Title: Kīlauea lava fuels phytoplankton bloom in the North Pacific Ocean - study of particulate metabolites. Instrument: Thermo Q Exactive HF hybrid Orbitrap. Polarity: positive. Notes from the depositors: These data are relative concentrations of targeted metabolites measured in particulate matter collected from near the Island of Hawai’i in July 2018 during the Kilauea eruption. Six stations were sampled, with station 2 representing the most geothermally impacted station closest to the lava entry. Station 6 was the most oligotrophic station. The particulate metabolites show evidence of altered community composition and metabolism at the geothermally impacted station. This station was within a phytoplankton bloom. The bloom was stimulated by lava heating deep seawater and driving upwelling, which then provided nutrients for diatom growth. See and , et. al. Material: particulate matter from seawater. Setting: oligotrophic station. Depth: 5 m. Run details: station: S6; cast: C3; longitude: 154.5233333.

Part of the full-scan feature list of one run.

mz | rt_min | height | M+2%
252.054 | 2.31 | 3.5e4 | -
94.546 | 2.32 | 2.0e5 | -
183.988 | 2.33 | 7.4e4 | -
111.522 | 2.33 | 5.2e4 | -
135.117 | 2.33 | 3.3e4 | -
164.126 | 2.34 | 2.0e5 | -
245.186 | 2.34 | 1.9e5 | -
331.916 | 2.34 | 3.3e4 | -
228.069 | 2.34 | 3.5e5 | -
222.630 | 2.34 | 6.6e4 | -
180.574 | 2.34 | 4.9e4 | -
293.855 | 2.34 | 3.5e4 | -
262.913 | 2.34 | 3.5e4 | -
156.991 | 2.35 | 2.5e5 | -
112.967 | 2.35 | 8.9e4 | -
147.642 | 2.35 | 7.7e4 | -
108.058 | 2.35 | 7.7e4 | -
126.956 | 2.35 | 4.5e4 | -
102.013 | 2.35 | 1.5e5 | -
99.014 | 2.35 | 8.6e4 | -
125.964 | 2.35 | 7.4e4 | -
119.072 | 2.35 | 5.6e4 | -
90.507 | 2.35 | 4.4e4 | -
135.970 | 2.35 | 4.1e4 | -
118.968 | 2.35 | 3.7e4 | -
138.906 | 2.35 | 3.5e4 | -
158.003 | 2.36 | 6.5e5 | -
186.956 | 2.36 | 5.1e5 | -
124.041 | 2.36 | 4.9e5 | -
134.093 | 2.36 | 4.2e5 | -
121.095 | 2.36 | 1.9e5 | -
146.092 | 2.36 | 1.5e5 | -
275.889 | 2.36 | 1.4e5 | -
181.127 | 2.36 | 1.2e5 | -
222.628 | 2.36 | 1.1e5 | -
117.067 | 2.36 | 7.5e4 | -
140.534 | 2.36 | 4.1e4 | -
104.107 | 2.36 | 3.7e4 | -
118.073 | 2.36 | 1.2e5 | -
378.215 | 2.36 | 9.2e4 | -
245.159 | 2.36 | 9.1e4 | -
133.086 | 2.36 | 8.2e4 | -
186.981 | 2.36 | 8.0e4 | -
184.540 | 2.36 | 7.6e4 | -
142.996 | 2.36 | 6.6e4 | -
132.078 | 2.36 | 5.6e4 | -
172.996 | 2.36 | 5.3e4 | -
119.070 | 2.36 | 5.2e4 | -
119.080 | 2.36 | 5.1e4 | -
101.096 | 2.36 | 4.1e4 | -
94.074 | 2.36 | 3.8e4 | -
111.092 | 2.36 | 3.5e4 | -
128.971 | 2.36 | 3.5e4 | -
236.938 | 2.36 | 3.4e4 | -
151.941 | 2.36 | 3.3e4 | -
177.055 | 2.37 | 1.2e5 | -
255.011 | 2.37 | 9.3e4 | -
148.572 | 2.37 | 7.9e4 | -
96.961 | 2.37 | 7.5e4 | -
180.575 | 2.37 | 7.0e4 | -
114.964 | 2.37 | 6.1e4 | -
189.060 | 2.37 | 5.5e4 | -
106.065 | 2.37 | 4.0e4 | -
249.185 | 2.37 | 3.3e4 | -
188.563 | 2.37 | 1.4e5 | -
163.120 | 2.37 | 5.5e4 | -
186.185 | 2.37 | 3.9e4 | -
172.152 | 2.37 | 3.8e4 | -
265.016 | 2.37 | 3.6e4 | -
112.076 | 2.37 | 3.5e4 | -
150.996 | 2.37 | 3.4e4 | -
231.116 | 2.38 | 4.8e5 | -
259.147 | 2.38 | 3.6e5 | -
146.093 | 2.38 | 3.1e5 | -
339.069 | 2.38 | 2.2e5 | -
94.546 | 2.38 | 1.7e5 | -
160.023 | 2.38 | 9.7e4 | -
171.101 | 2.38 | 6.0e4 | -
149.956 | 2.38 | 5.5e4 | -
298.042 | 2.38 | 5.3e4 | -
185.154 | 2.38 | 4.3e4 | -
233.872 | 2.38 | 4.2e4 | -
163.117 | 2.38 | 4.0e4 | -
130.086 | 2.38 | 3.8e4 | -
228.924 | 2.38 | 3.5e4 | -
370.066 | 2.38 | 3.5e4 | -
195.102 | 2.38 | 3.4e4 | -
215.089 | 2.38 | 2.4e5 | -
200.972 | 2.38 | 1.6e5 | -
195.993 | 2.38 | 1.6e5 | -
126.972 | 2.38 | 1.5e5 | -
354.033 | 2.38 | 9.0e4 | -
96.053 | 2.39 | 2.2e5 | -
132.004 | 2.39 | 1.2e5 | -
197.097 | 2.39 | 7.6e4 | -
115.076 | 2.39 | 7.3e4 | -
142.123 | 2.39 | 7.3e4 | -
111.522 | 2.39 | 6.5e4 | -
169.998 | 2.39 | 6.5e4 | -
182.115 | 2.39 | 4.0e4 | -
